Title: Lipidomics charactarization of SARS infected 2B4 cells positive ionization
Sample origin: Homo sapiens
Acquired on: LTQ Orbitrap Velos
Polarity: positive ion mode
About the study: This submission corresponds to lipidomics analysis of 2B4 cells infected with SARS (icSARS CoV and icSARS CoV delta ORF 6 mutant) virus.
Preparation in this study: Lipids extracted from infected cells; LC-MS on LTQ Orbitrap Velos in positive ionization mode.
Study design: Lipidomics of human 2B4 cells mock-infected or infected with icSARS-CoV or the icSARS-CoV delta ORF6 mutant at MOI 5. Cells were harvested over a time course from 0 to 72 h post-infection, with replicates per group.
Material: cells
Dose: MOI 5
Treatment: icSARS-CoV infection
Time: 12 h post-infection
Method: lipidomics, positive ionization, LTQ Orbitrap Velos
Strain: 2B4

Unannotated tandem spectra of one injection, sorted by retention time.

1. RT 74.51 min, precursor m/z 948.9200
mz <- c(931.6318, 930.6327, 689.8158, 675.8632, 664.7876, 649.6721, 603.5040, 551.5533, 311.3113, 303.0468)
abundance <- c(97, 29, 29, 35, 100, 61, 39, 34, 36, 28)

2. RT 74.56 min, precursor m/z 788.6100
mz <- c(771.5993, 770.4782, 745.5678, 730.6035, 729.5403, 647.6693, 603.5991, 186.1296, 184.8880, 184.0249)
abundance <- c(4, 5, 3, 2, 5, 3, 23, 2, 5, 100)

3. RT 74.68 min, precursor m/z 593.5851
mz <- c(584.8932, 337.3931, 319.2983, 309.3400, 297.3020, 281.2989, 239.2313, 197.1774, 183.2198, 169.1499)
abundance <- c(40, 100, 58, 55, 57, 70, 46, 46, 35, 39)

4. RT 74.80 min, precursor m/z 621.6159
mz <- c(603.5943, 365.3954, 347.3465, 337.2798, 309.3436, 297.2610, 239.2486, 197.1650, 183.2346, 155.1379)
abundance <- c(45, 100, 91, 40, 73, 45, 65, 34, 54, 56)

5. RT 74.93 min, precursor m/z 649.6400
mz <- c(632.6163, 631.5620, 593.4562, 393.4424, 392.4695, 391.4602, 374.4030, 309.2687, 267.2844, 211.2097)
abundance <- c(50, 100, 26, 54, 81, 53, 67, 20, 20, 27)

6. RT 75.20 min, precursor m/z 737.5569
mz <- c(719.7782, 663.4460, 613.5947, 601.5955, 519.4091, 475.3531, 455.3564, 379.3607, 263.2868, 184.1073)
abundance <- c(90, 71, 30, 33, 26, 30, 18, 26, 100, 38)

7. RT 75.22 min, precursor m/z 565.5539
mz <- c(548.5015, 547.6087, 341.3149, 309.2587, 291.3225, 281.3250, 253.2841, 239.2431, 183.2176, 169.0962)
abundance <- c(15, 16, 13, 100, 33, 36, 42, 15, 18, 16)

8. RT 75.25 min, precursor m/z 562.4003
mz <- c(545.5398, 544.5155, 524.0175, 506.2924, 419.3643, 396.0479, 324.3284, 280.3259, 279.1985, 237.2575)
abundance <- c(59, 100, 18, 18, 10, 11, 18, 22, 18, 13)

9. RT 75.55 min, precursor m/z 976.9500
mz <- c(959.9840, 721.5377, 705.8146, 703.7702, 689.7551, 677.7049, 675.8892, 631.6733, 605.6908, 579.6133)
abundance <- c(66, 47, 40, 44, 33, 100, 61, 66, 57, 43)

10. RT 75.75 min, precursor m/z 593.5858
mz <- c(585.0834, 576.4224, 575.4866, 325.3694, 309.2999, 291.2657, 267.3022, 169.1817, 155.1985, 141.1467)
abundance <- c(100, 33, 19, 33, 93, 20, 15, 13, 14, 22)

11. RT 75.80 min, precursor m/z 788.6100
mz <- c(770.5706, 745.5565, 729.4620, 647.5831, 603.5413, 184.9370, 184.0062)
abundance <- c(2, 6, 4, 5, 20, 5, 100)

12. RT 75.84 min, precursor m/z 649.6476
mz <- c(649.6425, 632.5461, 631.6450, 393.3824, 392.3920, 375.3467, 297.2621, 253.1176, 225.2395, 169.1861)
abundance <- c(100, 21, 35, 73, 23, 38, 28, 23, 29, 25)

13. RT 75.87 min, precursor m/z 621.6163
mz <- c(365.4114, 309.3490, 297.3110, 253.2359, 239.2873, 225.2580, 211.2643, 183.1569, 169.1488, 155.1572)
abundance <- c(100, 67, 44, 35, 75, 57, 39, 32, 33, 50)

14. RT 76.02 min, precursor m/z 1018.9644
mz <- c(1002.0001, 745.8134, 719.7298, 718.3577, 717.7111, 691.6880, 689.7025, 663.6943, 633.6288, 605.5826)
abundance <- c(10, 14, 68, 6, 96, 17, 16, 8, 24, 100)

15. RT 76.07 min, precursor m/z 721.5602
mz <- c(704.5286, 703.5867, 661.5724, 606.4823, 597.5987, 596.3404, 595.4063, 580.5132, 185.0278, 183.9929)
abundance <- c(56, 24, 40, 51, 21, 9, 82, 13, 22, 100)

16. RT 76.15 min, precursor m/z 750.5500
mz <- c(732.5498, 707.6210, 609.6109, 392.3208, 390.2724, 387.3446, 365.2523, 364.2162, 361.2649, 359.2343)
abundance <- c(26, 5, 13, 23, 56, 43, 8, 100, 13, 7)

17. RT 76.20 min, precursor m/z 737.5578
mz <- c(720.5264, 719.6863, 663.4753, 625.5643, 613.5241, 601.5683, 438.4937, 301.3323, 263.1970, 184.1798)
abundance <- c(15, 23, 48, 9, 24, 22, 10, 9, 100, 13)

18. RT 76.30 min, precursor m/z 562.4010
mz <- c(545.3468, 544.4569, 540.3342, 526.4365, 475.1841, 380.3144, 326.2179, 292.1902, 280.2460, 279.1897)
abundance <- c(59, 100, 16, 19, 18, 15, 24, 15, 43, 21)

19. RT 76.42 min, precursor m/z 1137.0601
mz <- c(863.8690, 862.8394, 861.8346, 835.7956, 834.8309, 833.7859)
abundance <- c(100, 63, 7, 31, 19, 3)

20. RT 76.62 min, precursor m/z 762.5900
mz <- c(744.8232, 744.0287, 719.5266, 577.5818, 506.3965, 385.3696, 378.2687, 186.0056, 185.0031, 184.0126)
abundance <- c(3, 3, 2, 18, 2, 2, 6, 10, 28, 100)

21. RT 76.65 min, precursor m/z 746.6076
mz <- c(729.6707, 728.8879, 704.5907, 703.5851, 623.6396, 605.5864, 184.8260, 184.0236)
abundance <- c(4, 4, 5, 15, 2, 93, 3, 100)

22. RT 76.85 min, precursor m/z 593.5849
mz <- c(585.0208, 576.4362, 575.4291, 459.2968, 356.0045, 337.3893, 327.3203, 309.3414, 281.2961, 239.2596)
abundance <- c(100, 21, 36, 14, 13, 31, 12, 55, 23, 21)

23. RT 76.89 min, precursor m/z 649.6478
mz <- c(631.5848, 393.3739, 375.4402, 337.3994, 297.2787, 239.2412, 225.2263, 211.1083, 184.0695, 183.1447)
abundance <- c(84, 100, 80, 51, 65, 68, 57, 50, 56, 60)

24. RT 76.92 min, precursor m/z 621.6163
mz <- c(605.4048, 337.3639, 309.3174, 281.2449, 253.2446, 211.1845, 183.1606, 169.1626, 155.1771, 141.0883)
abundance <- c(50, 100, 73, 77, 50, 49, 64, 54, 69, 54)

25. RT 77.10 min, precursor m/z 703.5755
mz <- c(686.6205, 685.5755, 419.5098, 391.3718, 365.3438, 364.3167, 340.2816, 339.3579, 184.8802, 184.0275)
abundance <- c(3, 22, 5, 6, 20, 19, 5, 4, 3, 100)

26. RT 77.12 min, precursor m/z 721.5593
mz <- c(704.5623, 703.6722, 661.5377, 606.4958, 597.5473, 595.4568, 580.5566, 469.2094, 185.0477, 184.0007)
abundance <- c(37, 7, 52, 45, 14, 67, 7, 5, 29, 100)

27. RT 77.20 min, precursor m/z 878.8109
mz <- c(861.9116, 793.5610, 607.6743, 606.5065, 605.5854, 604.7578, 579.5801, 578.6540, 577.5437, 551.6617)
abundance <- c(11, 5, 4, 3, 78, 6, 100, 18, 97, 7)

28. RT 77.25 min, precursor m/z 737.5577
mz <- c(720.5878, 719.6880, 663.4961, 602.4041, 601.6562, 475.3132, 359.3749, 265.2288, 263.2757, 184.1064)
abundance <- c(23, 46, 75, 13, 26, 18, 12, 13, 100, 22)

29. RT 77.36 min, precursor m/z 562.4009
mz <- c(545.3346, 544.4222, 518.3395, 517.3748, 503.3804, 502.4356, 434.4678, 377.0902, 320.3735, 279.2502)
abundance <- c(100, 91, 22, 17, 18, 22, 15, 19, 27, 17)

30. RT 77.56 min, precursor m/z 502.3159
mz <- c(485.3564, 484.1906, 457.7130, 430.9700, 415.1432, 379.4594, 361.3220, 264.3101)
abundance <- c(100, 11, 3, 3, 4, 2, 12, 3)

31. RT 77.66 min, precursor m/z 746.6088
mz <- c(729.6195, 728.6615, 704.6449, 703.4738, 623.6350, 606.6348, 605.5952, 481.3323, 185.0251, 184.0323)
abundance <- c(5, 5, 4, 31, 2, 3, 83, 2, 2, 100)

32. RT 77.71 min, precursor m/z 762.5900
mz <- c(719.5097, 621.5585, 577.6088, 378.3539, 186.0692, 185.0613, 183.9936)
abundance <- c(3, 2, 23, 9, 8, 28, 100)

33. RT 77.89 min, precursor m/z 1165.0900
mz <- c(891.8909, 890.8988, 890.1240, 863.8489, 862.8541, 861.8979)
abundance <- c(99, 53, 9, 100, 57, 12)

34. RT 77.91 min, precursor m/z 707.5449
mz <- c(689.6904, 651.4696, 595.3963, 583.6099, 581.4659, 571.3790, 566.5988, 469.4424, 185.0386, 184.0145)
abundance <- c(12, 5, 5, 8, 4, 5, 4, 4, 20, 100)

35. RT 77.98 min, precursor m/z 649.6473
mz <- c(632.5812, 631.5238, 365.3864, 347.3708, 325.3554, 309.3254, 239.1534, 225.2285, 183.1596, 155.0899)
abundance <- c(50, 100, 35, 55, 34, 68, 32, 27, 32, 36)

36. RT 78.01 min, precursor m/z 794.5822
mz <- c(794.5711, 735.6580, 653.7000, 551.6417, 549.4756, 535.5213, 523.5978, 521.4642, 495.5007, 184.0227)
abundance <- c(27, 37, 100, 17, 30, 14, 54, 32, 18, 47)

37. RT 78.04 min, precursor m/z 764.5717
mz <- c(746.7121, 729.7662, 721.4792, 705.5928, 623.6389, 521.6079, 507.5581, 493.4659, 378.2730, 184.0777)
abundance <- c(25, 9, 9, 13, 100, 12, 9, 23, 28, 16)

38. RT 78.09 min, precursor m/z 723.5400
mz <- c(706.6493, 705.8212, 664.4916, 625.5580, 608.2435, 599.5356, 582.5600, 365.4252, 364.2630, 327.6766)
abundance <- c(15, 7, 8, 5, 6, 100, 4, 7, 11, 5)

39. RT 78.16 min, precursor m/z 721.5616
mz <- c(704.5253, 703.3091, 661.5947, 606.4463, 597.5662, 595.4284, 580.6489, 469.1966, 185.0506, 184.0191)
abundance <- c(45, 11, 47, 89, 29, 83, 9, 10, 23, 100)

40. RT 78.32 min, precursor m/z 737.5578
mz <- c(719.5673, 663.5125, 613.5590, 602.3216, 601.4407, 519.4165, 475.3500, 377.2767, 263.2916, 184.0873)
abundance <- c(36, 66, 28, 13, 23, 28, 48, 14, 100, 13)

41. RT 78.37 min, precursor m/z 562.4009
mz <- c(545.3915, 544.5547, 516.3600, 501.4796, 475.3682, 462.4569, 460.5298, 425.8933, 309.2349, 255.1622)
abundance <- c(47, 100, 13, 9, 50, 9, 10, 21, 13, 10)

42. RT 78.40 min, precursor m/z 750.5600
mz <- c(732.6154, 707.6363, 609.5570, 392.2797, 390.2696, 387.3287, 365.3296, 364.2872, 361.3567, 359.2657)
abundance <- c(31, 9, 10, 25, 84, 49, 6, 100, 21, 10)

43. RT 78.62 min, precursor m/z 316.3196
mz <- c(299.1512, 298.2387, 281.3114, 273.3282, 257.8448, 231.1254, 226.2501, 202.0675, 188.1708, 171.1463)
abundance <- c(45, 100, 28, 10, 16, 18, 11, 28, 14, 28)

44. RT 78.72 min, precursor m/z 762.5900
mz <- c(744.6932, 719.5952, 621.6625, 577.6257, 524.5047, 506.3228, 378.3102, 186.0140, 185.0640, 184.0323)
abundance <- c(7, 5, 6, 20, 2, 3, 4, 14, 20, 100)

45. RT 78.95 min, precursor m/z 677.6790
mz <- c(661.5254, 660.5500, 659.6857, 621.3335, 617.5292, 393.4737, 375.4610, 370.1219, 325.3948, 184.0711)
abundance <- c(32, 100, 64, 49, 36, 41, 49, 30, 40, 34)

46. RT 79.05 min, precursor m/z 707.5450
mz <- c(689.6384, 647.8359, 609.6755, 592.3977, 583.5990, 581.3443, 580.5548, 561.5768, 185.0394, 183.9996)
abundance <- c(18, 5, 4, 11, 7, 10, 4, 8, 15, 100)

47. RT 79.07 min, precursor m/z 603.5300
mz <- c(603.5369, 585.5870, 529.5674, 341.2927, 339.3142, 321.2498, 319.2466, 265.1985, 263.2122, 247.1349)
abundance <- c(100, 19, 21, 55, 11, 22, 24, 90, 19, 20)

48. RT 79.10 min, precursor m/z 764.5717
mz <- c(747.6558, 746.9515, 705.6014, 623.5261, 579.6256, 493.4766, 467.4493, 378.2876, 186.1868, 184.0841)
abundance <- c(13, 22, 9, 100, 9, 37, 11, 14, 13, 29)

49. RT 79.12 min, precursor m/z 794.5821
mz <- c(777.6395, 735.5134, 653.5305, 551.5767, 549.4854, 537.5794, 523.5857, 521.4667, 495.5051, 183.9964)
abundance <- c(15, 25, 100, 11, 34, 10, 70, 36, 17, 50)

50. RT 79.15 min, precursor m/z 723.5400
mz <- c(706.4885, 705.5378, 680.3976, 664.5614, 625.5927, 599.5320, 597.4210, 577.4600, 365.3006, 364.3058)
abundance <- c(30, 16, 6, 27, 14, 100, 8, 7, 30, 15)

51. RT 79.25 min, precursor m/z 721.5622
mz <- c(704.5263, 661.5487, 606.3938, 597.5922, 596.5424, 595.4096, 469.2601, 455.3896, 185.0627, 184.0367)
abundance <- c(38, 58, 79, 13, 7, 68, 20, 8, 15, 100)

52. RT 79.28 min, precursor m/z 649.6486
mz <- c(632.7088, 631.5841, 594.3264, 593.4901, 393.4398, 297.3522, 253.2502, 197.2151, 169.2047, 141.0471)
abundance <- c(61, 100, 14, 34, 12, 21, 18, 17, 17, 12)

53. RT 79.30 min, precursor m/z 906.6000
mz <- c(889.8142, 848.4263, 821.5857, 646.5944, 633.6882, 607.6650, 606.7966, 605.6920, 579.5073, 287.0733)
abundance <- c(42, 16, 100, 44, 22, 71, 19, 72, 19, 23)

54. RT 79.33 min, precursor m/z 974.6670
mz <- c(957.8067, 843.7061, 838.5541, 836.7864, 717.4228, 703.7946, 655.6670, 627.5865, 599.5414, 577.6600)
abundance <- c(50, 90, 34, 44, 36, 40, 100, 45, 37, 55)

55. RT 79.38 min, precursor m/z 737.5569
mz <- c(719.6013, 693.6124, 663.5349, 613.7678, 610.5019, 552.4398, 519.3273, 475.4011, 263.2975, 245.2645)
abundance <- c(12, 12, 100, 19, 11, 11, 10, 16, 70, 9)

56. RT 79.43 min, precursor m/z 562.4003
mz <- c(549.1901, 545.4811, 544.3932, 526.4808, 517.3613, 502.9564, 309.2637, 280.2749, 279.2570, 219.0808)
abundance <- c(15, 53, 100, 19, 14, 15, 13, 20, 13, 14)

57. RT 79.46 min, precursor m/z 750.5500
mz <- c(732.5978, 707.6646, 609.6627, 392.2665, 390.2667, 387.3190, 365.3478, 364.2537, 361.2488, 359.2140)
abundance <- c(42, 5, 16, 25, 65, 43, 7, 100, 15, 8)

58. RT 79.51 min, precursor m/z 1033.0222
mz <- c(1031.3224, 1015.1412, 983.7776, 947.6226, 932.7372, 759.9214, 733.9208, 732.1993, 670.5381, 578.2114)
abundance <- c(28, 24, 26, 100, 22, 24, 23, 27, 19, 17)

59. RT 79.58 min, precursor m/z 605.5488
mz <- c(605.5571, 531.5795, 341.3417, 321.2827, 267.2132, 266.2196, 265.2117, 247.2317, 151.1563, 135.1255)
abundance <- c(100, 11, 6, 10, 21, 7, 57, 11, 4, 5)

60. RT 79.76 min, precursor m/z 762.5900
mz <- c(744.5734, 727.5354, 621.6022, 577.6638, 576.6391, 519.4254, 378.2831, 186.0248, 184.9697, 184.0211)
abundance <- c(4, 3, 4, 21, 2, 2, 3, 8, 19, 100)
